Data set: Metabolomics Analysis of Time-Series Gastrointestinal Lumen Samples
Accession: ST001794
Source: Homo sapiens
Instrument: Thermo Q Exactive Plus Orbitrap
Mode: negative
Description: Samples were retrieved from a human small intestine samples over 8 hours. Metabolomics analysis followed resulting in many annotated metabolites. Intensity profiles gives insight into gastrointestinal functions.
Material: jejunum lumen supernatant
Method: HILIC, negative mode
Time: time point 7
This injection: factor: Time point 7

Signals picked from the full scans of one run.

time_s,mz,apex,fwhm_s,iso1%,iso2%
111,211.082,1.1e5,13,-,-
111,173.019,1.4e5,3,-,-
111,393.118,1.1e5,4,25,-
111,374.035,1.1e5,7,-,-
112,84.007,2.1e5,2,-,-
113,137.034,4.6e5,3,7,-
113,65.013,2.9e5,1,-,-
114,84.007,2.1e5,3,-,-
114,116.927,4.2e5,7,-,-
114,281.138,3.7e5,5,17,-
114,101.932,2.8e5,5,-,-
114,133.013,2.2e5,6,-,-
114,515.190,1.8e5,5,31,6
114,89.023,4.2e5,22,-,-
115,299.102,1.2e5,4,-,-
115,262.986,1.1e5,4,10,-
117,116.919,1.4e5,31,-,-
117,75.007,1.1e5,13,-,-
117,65.013,2.3e5,3,-,-
117,92.926,1.5e5,14,-,-
117,84.007,1.3e5,1,-,-
117,61.987,5.2e5,13,-,-
117,65.013,2.4e5,2,-,-
117,175.023,1.9e5,10,7,-
117,267.027,1.3e5,7,14,-
118,237.060,1.7e5,12,10,-
118,161.044,3.6e5,4,-,-
119,75.007,1.1e5,11,-,-
119,122.023,8.1e4,3,-,-
119,171.830,5.6e5,3,-,-
119,136.861,2.7e5,3,-,-
119,173.827,1.2e5,3,-,-
119,98.905,1.1e5,3,-,-
120,219.050,3.5e5,8,10,-
120,84.007,2.0e5,4,-,-
120,209.021,1.4e5,8,-,-
120,183.051,9.5e4,3,-,-
120,243.086,8.9e4,4,14,-
120,112.984,4.5e5,17,-,-
120,195.065,2.2e5,4,10,-
120,180.032,1.5e5,5,-,-
121,142.997,1.3e5,5,-,-
121,65.013,2.7e5,3,-,-
121,209.067,2.7e5,3,8,-
122,133.013,2.1e5,4,-,-
122,92.926,1.6e5,9,-,-
122,265.011,9.0e4,5,-,-
122,101.932,2.7e5,6,-,-
122,165.054,2.2e5,3,11,-
122,218.996,1.2e5,5,-,-
122,94.923,1.1e5,19,-,-
122,229.034,8.4e4,5,-,-
123,227.031,1.6e5,11,-,-
123,227.996,4.6e5,5,11,5
123,65.013,2.2e5,2,-,-
123,140.984,1.0e5,34,-,-
124,159.028,1.9e5,2,-,-
124,261.136,5.9e5,4,13,31
125,116.927,4.1e5,7,-,-
125,89.023,3.8e5,7,-,-
125,133.013,2.2e5,4,-,-
125,179.033,1.9e5,11,11,-
125,363.107,6.0e5,6,19,3
125,132.866,3.1e5,3,-,-
125,191.055,2.9e5,8,-,-
125,201.039,1.5e5,4,9,-
125,399.084,9.4e4,5,18,35
126,84.007,1.7e5,3,-,-
126,111.007,1.2e5,12,7,-
126,65.013,2.9e5,5,-,-
127,159.028,2.5e5,4,7,-
127,110.974,2.1e5,3,-,-
127,84.007,1.6e5,2,-,-
127,117.054,1.3e5,5,-,-
127,171.011,6.3e5,6,-,-
127,421.206,1.1e5,4,-,-
128,110.974,2.1e5,4,-,-
128,223.035,1.2e5,14,12,-
129,147.028,4.3e5,2,-,-
129,132.866,4.2e5,1,-,-
129,101.932,2.8e5,4,-,-
129,330.074,2.7e5,3,15,32
129,305.032,2.5e5,5,14,4
129,243.050,2.4e5,4,13,-
129,183.005,5.3e5,3,5,35
130,340.102,5.5e5,4,17,2
130,84.007,1.5e5,2,-,-
130,117.054,1.4e5,6,-,-
130,432.310,2.7e5,5,28,6
130,383.043,1.8e5,14,-,-
130,119.945,1.1e5,2,-,-
130,241.107,8.8e4,5,-,-
131,369.027,6.2e5,13,16,4
131,146.964,5.3e5,1,-,-
131,258.019,2.2e5,16,22,-
131,357.093,2.1e5,3,15,-
131,211.060,1.6e5,4,22,-
131,149.059,1.0e5,4,-,-
131,96.958,1.1e5,8,-,-
131,75.007,1.0e5,11,-,-
